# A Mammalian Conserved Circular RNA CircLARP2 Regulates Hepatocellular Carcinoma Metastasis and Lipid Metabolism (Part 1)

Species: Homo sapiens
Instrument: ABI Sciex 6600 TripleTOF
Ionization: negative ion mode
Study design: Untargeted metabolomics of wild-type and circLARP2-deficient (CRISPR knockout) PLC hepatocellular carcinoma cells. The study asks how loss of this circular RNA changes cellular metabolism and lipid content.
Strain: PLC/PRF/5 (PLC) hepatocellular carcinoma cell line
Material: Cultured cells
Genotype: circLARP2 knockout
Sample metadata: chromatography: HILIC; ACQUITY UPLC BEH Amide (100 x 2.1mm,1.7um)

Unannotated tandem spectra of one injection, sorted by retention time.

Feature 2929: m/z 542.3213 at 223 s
130.090: 5 / 140.969: 5 / 142.967: 5 / 144.970: 5 / 186.077: 5 / 186.092: 11 / 193.979: 11 / 195.977: 11 / 207.042: 5 / 241.054: 5 / 248.983: 11 / 260.775: 5 / 293.084: 5 / 301.964: 5 / 301.981: 11 / 303.979: 5 / 305.979: 5 / 354.974: 5 / 356.984: 11 / 370.098: 5 / 464.969: 5 / 496.723: 5 / 498.290: 100 / 498.330: 5 / 499.281: 5 / 542.318: 21

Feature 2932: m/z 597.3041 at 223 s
144.970: 6 / 152.997: 18 / 193.977: 6 / 195.977: 6 / 197.970: 6 / 248.974: 6 / 251.089: 6 / 301.976: 18 / 303.996: 12 / 356.981: 6 / 370.993: 6 / 409.979: 6 / 505.236: 6 / 505.261: 6 / 517.990: 6 / 553.332: 6 / 561.294: 6 / 564.254: 18 / 564.280: 6 / 595.101: 24 / 597.307: 100

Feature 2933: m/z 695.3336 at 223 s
140.963: 25 / 140.986: 25 / 142.979: 75 / 144.973: 50 / 153.004: 25 / 193.975: 25 / 195.971: 50 / 197.966: 25 / 199.964: 25 / 357.967: 25 / 408.663: 25 / 408.967: 25 / 409.319: 50 / 409.987: 50 / 410.651: 50 / 411.311: 50 / 411.976: 25 / 417.246: 25 / 426.983: 25 / 427.651: 50 / 427.680: 25 / 428.311: 25 / 428.969: 25 / 460.975: 25 / 463.988: 25 / 466.974: 25 / 488.480: 50 / 492.495: 25 / 513.981: 25 / 514.992: 50 / 516.974: 50 / 516.993: 75 / 517.987: 50 / 597.294: 100 / 597.331: 50 / 598.293: 50

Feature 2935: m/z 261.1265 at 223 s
72.947: 33 / 74.031: 67 / 75.010: 67 / 109.041: 33 / 144.873: 100 / 155.127: 33

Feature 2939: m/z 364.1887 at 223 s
73.037: 20 / 111.013: 20 / 130.087: 100 / 164.058: 60 / 171.110: 20 / 171.134: 20 / 197.135: 20 / 203.084: 20 / 207.034: 20 / 216.133: 20 / 246.093: 20 / 274.083: 40 / 276.062: 40 / 284.234: 60 / 296.096: 20 / 318.074: 60 / 327.983: 20 / 328.223: 80

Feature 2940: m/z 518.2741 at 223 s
70.944: 20 / 72.943: 20 / 74.943: 40 / 78.958: 20 / 87.971: 40 / 89.967: 20 / 125.952: 40 / 130.079: 20 / 130.089: 40 / 140.976: 60 / 142.970: 80 / 144.970: 60 / 180.953: 20 / 193.973: 60 / 195.975: 100 / 196.183: 20 / 197.968: 60 / 197.984: 20 / 199.970: 40 / 207.048: 40 / 246.983: 60 / 248.970: 40 / 248.983: 40 / 250.982: 60 / 252.961: 40 / 301.988: 60 / 303.979: 60 / 305.974: 40 / 319.273: 40 / 356.973: 40 / 357.003: 40 / 357.983: 40 / 358.978: 60 / 363.256: 60 / 363.269: 60 / 407.981: 40

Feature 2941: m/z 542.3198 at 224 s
140.981: 7 / 142.972: 11 / 186.079: 7 / 197.976: 7 / 246.985: 7 / 299.985: 7 / 301.976: 7 / 301.991: 7 / 354.977: 7 / 498.293: 100 / 499.288: 7

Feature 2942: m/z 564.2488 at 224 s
82.030: 10 / 109.041: 19 / 116.048: 10 / 116.069: 29 / 126.017: 66 / 127.050: 29 / 130.065: 10 / 141.050: 10 / 142.972: 10 / 155.039: 10 / 183.118: 10 / 189.067: 54 / 210.844: 10 / 212.066: 10 / 213.109: 10 / 214.080: 10 / 214.095: 10 / 227.097: 19 / 244.129: 29 / 257.094: 38 / 260.079: 48 / 274.109: 19 / 274.130: 10 / 275.124: 38 / 319.107: 65 / 330.186: 19 / 336.136: 29 / 374.180: 19 / 391.202: 29 / 447.164: 83 / 447.193: 19 / 498.296: 100 / 498.321: 19 / 520.248: 10 / 542.319: 19 / 562.470: 19

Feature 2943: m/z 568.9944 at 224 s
92.926: 4 / 116.071: 9 / 123.946: 4 / 140.976: 9 / 142.974: 13 / 181.047: 4 / 189.065: 4 / 189.077: 4 / 193.981: 13 / 195.977: 13 / 197.976: 4 / 212.072: 4 / 214.078: 4 / 248.992: 4 / 257.092: 4 / 260.072: 9 / 299.977: 4 / 301.976: 9 / 302.968: 4 / 319.097: 9 / 319.112: 13 / 354.969: 9 / 354.982: 4 / 356.968: 4 / 405.989: 4 / 407.979: 9 / 409.979: 4 / 413.983: 4 / 434.475: 4 / 435.489: 4 / 462.960: 4 / 464.981: 4 / 498.259: 4 / 498.299: 4 / 564.241: 100 / 565.256: 13

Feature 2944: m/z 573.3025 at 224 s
87.971: 33 / 142.970: 33 / 144.971: 33 / 195.971: 33 / 248.983: 67 / 303.972: 33 / 304.975: 33 / 371.096: 33 / 491.245: 33 / 537.262: 33 / 543.307: 67 / 564.251: 100

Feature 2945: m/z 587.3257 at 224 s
123.946: 67 / 127.942: 33 / 140.980: 100 / 142.970: 67 / 142.979: 67 / 193.979: 67 / 195.975: 67 / 354.977: 67 / 355.979: 67 / 356.987: 67 / 357.986: 33 / 407.987: 67 / 408.978: 67 / 409.973: 33 / 409.990: 33 / 410.967: 33 / 434.475: 33 / 436.481: 67 / 573.275: 67 / 573.299: 67

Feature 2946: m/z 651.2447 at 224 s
142.969: 50 / 224.064: 50 / 391.141: 50 / 403.171: 100 / 460.152: 50 / 460.173: 100 / 460.194: 50 / 465.169: 50 / 591.228: 100 / 617.238: 50

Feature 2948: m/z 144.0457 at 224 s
144.049: 100

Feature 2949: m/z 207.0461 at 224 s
146.862: 50 / 148.858: 100

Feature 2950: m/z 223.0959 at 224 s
148.853: 100

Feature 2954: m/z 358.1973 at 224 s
70.945: 33 / 72.944: 33 / 87.971: 67 / 89.966: 33 / 91.960: 33 / 92.926: 67 / 94.925: 67 / 101.002: 33 / 110.917: 33 / 115.087: 33 / 125.946: 100 / 130.081: 67 / 138.065: 33 / 140.978: 67 / 142.974: 67 / 144.965: 67 / 152.883: 33 / 164.057: 67 / 195.975: 33 / 197.970: 33 / 207.036: 33 / 225.084: 33 / 241.082: 33 / 242.183: 33 / 253.088: 67 / 269.070: 33 / 285.088: 67

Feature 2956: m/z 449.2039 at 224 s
88.042: 33 / 115.048: 67 / 171.107: 33 / 206.050: 33 / 214.117: 33 / 228.095: 33 / 242.107: 33 / 250.971: 33 / 287.170: 33 / 333.193: 33 / 389.046: 33 / 389.196: 33 / 405.250: 33 / 413.260: 33 / 419.174: 100 / 419.197: 100 / 431.184: 33 / 432.194: 33

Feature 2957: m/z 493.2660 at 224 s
89.967: 50 / 130.077: 50 / 136.958: 50 / 142.969: 50 / 144.963: 50 / 181.043: 50 / 193.977: 50 / 195.969: 50 / 197.965: 100 / 197.974: 50 / 199.966: 50 / 221.086: 50 / 248.985: 100 / 250.971: 50 / 258.118: 100 / 303.974: 100 / 307.971: 50 / 313.231: 100 / 362.161: 50 / 362.966: 50 / 419.183: 50 / 463.232: 50 / 463.265: 50

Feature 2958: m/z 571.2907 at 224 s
70.945: 20 / 135.032: 20 / 140.980: 60 / 152.992: 40 / 195.967: 20 / 195.979: 40 / 197.965: 20 / 241.015: 20 / 248.970: 20 / 250.962: 20 / 258.113: 20 / 301.969: 40 / 301.981: 20 / 302.971: 20 / 303.987: 20 / 355.971: 20 / 356.976: 20 / 357.972: 20 / 385.476: 20 / 407.973: 20 / 409.982: 40 / 411.982: 40 / 462.978: 20 / 463.262: 20 / 466.968: 20 / 527.319: 20 / 571.295: 100

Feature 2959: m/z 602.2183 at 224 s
189.067: 10 / 197.966: 5 / 262.771: 5 / 305.969: 5 / 319.092: 5 / 320.112: 5 / 406.980: 5 / 407.979: 5 / 447.167: 5 / 564.247: 100 / 565.229: 10 / 565.252: 5 / 566.242: 50 / 571.265: 10 / 571.275: 10

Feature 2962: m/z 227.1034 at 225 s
42.001: 100 / 92.930: 100 / 94.921: 100

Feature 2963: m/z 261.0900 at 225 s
46.995: 50 / 74.027: 100 / 82.063: 25 / 93.029: 25 / 109.038: 25 / 111.059: 25 / 144.873: 50 / 151.088: 100

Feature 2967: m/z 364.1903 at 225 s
70.946: 33 / 87.974: 33 / 89.967: 33 / 116.071: 33 / 130.084: 67 / 140.983: 100 / 142.972: 33 / 186.127: 33 / 193.975: 33 / 207.052: 100 / 233.090: 33 / 266.176: 33 / 272.170: 33 / 274.078: 33 / 284.234: 67 / 285.156: 33 / 318.074: 33 / 328.212: 67

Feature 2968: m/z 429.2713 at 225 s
88.038: 33 / 108.919: 33 / 125.946: 33 / 130.087: 67 / 140.968: 33 / 142.974: 100 / 144.976: 67 / 152.996: 33 / 193.969: 33 / 195.977: 67 / 197.970: 33 / 197.984: 33 / 207.048: 67 / 250.969: 33 / 252.967: 33 / 301.964: 33 / 303.972: 33 / 303.986: 67 / 305.964: 33 / 355.274: 33 / 399.258: 67 / 415.964: 33 / 429.268: 67

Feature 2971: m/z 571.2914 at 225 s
70.945: 13 / 74.024: 13 / 89.967: 13 / 140.971: 13 / 142.968: 27 / 152.997: 27 / 193.971: 13 / 195.971: 13 / 195.984: 13 / 197.972: 27 / 197.982: 13 / 248.976: 13 / 250.964: 27 / 252.967: 13 / 303.967: 27 / 305.974: 13 / 314.164: 13 / 355.978: 13 / 358.975: 13 / 371.072: 13 / 405.284: 13 / 407.981: 13 / 409.973: 13 / 411.984: 27 / 413.294: 13 / 419.188: 27 / 449.249: 13 / 462.990: 13 / 464.960: 13 / 466.977: 13 / 571.285: 100

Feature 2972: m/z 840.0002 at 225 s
144.965: 20 / 152.992: 20 / 464.987: 20 / 483.311: 20 / 511.245: 20 / 517.316: 20 / 519.312: 20 / 536.295: 20 / 536.949: 20 / 544.487: 20 / 553.313: 40 / 553.964: 20 / 554.629: 20 / 555.298: 40 / 555.963: 20 / 571.244: 20 / 571.288: 100 / 571.644: 20 / 572.293: 20 / 572.323: 20 / 572.979: 20 / 589.988: 20

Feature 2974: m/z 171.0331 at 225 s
74.029: 100 / 78.959: 100

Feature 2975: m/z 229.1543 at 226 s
41.996: 100 / 46.995: 100 / 94.922: 100 / 116.069: 100 / 149.045: 100

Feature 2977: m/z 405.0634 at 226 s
74.022: 67 / 87.975: 17 / 89.970: 34 / 94.924: 17 / 97.031: 17 / 99.057: 17 / 101.075: 17 / 111.053: 67 / 125.074: 84 / 140.978: 17 / 145.027: 17 / 163.043: 17 / 177.130: 17 / 183.148: 84 / 195.151: 34 / 221.148: 34 / 223.144: 17 / 234.164: 67 / 235.141: 67 / 237.150: 34 / 241.008: 17 / 250.159: 17 / 252.170: 100 / 284.158: 84 / 296.151: 92 / 330.163: 17

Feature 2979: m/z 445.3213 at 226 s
70.949: 40 / 72.943: 20 / 74.024: 20 / 87.972: 60 / 88.036: 20 / 88.045: 20 / 125.942: 20 / 125.949: 20 / 140.974: 60 / 142.974: 80 / 144.970: 20 / 155.059: 20 / 193.973: 20 / 193.981: 40 / 195.984: 60 / 197.968: 60 / 201.124: 40 / 242.115: 40 / 248.969: 40 / 248.987: 20 / 287.170: 20 / 301.966: 40 / 301.978: 40 / 302.978: 20 / 303.979: 40 / 305.964: 20 / 354.980: 40 / 356.963: 20 / 356.984: 20 / 358.983: 20 / 401.260: 20 / 402.265: 100 / 402.288: 20 / 409.353: 20 / 409.982: 40 / 419.220: 40
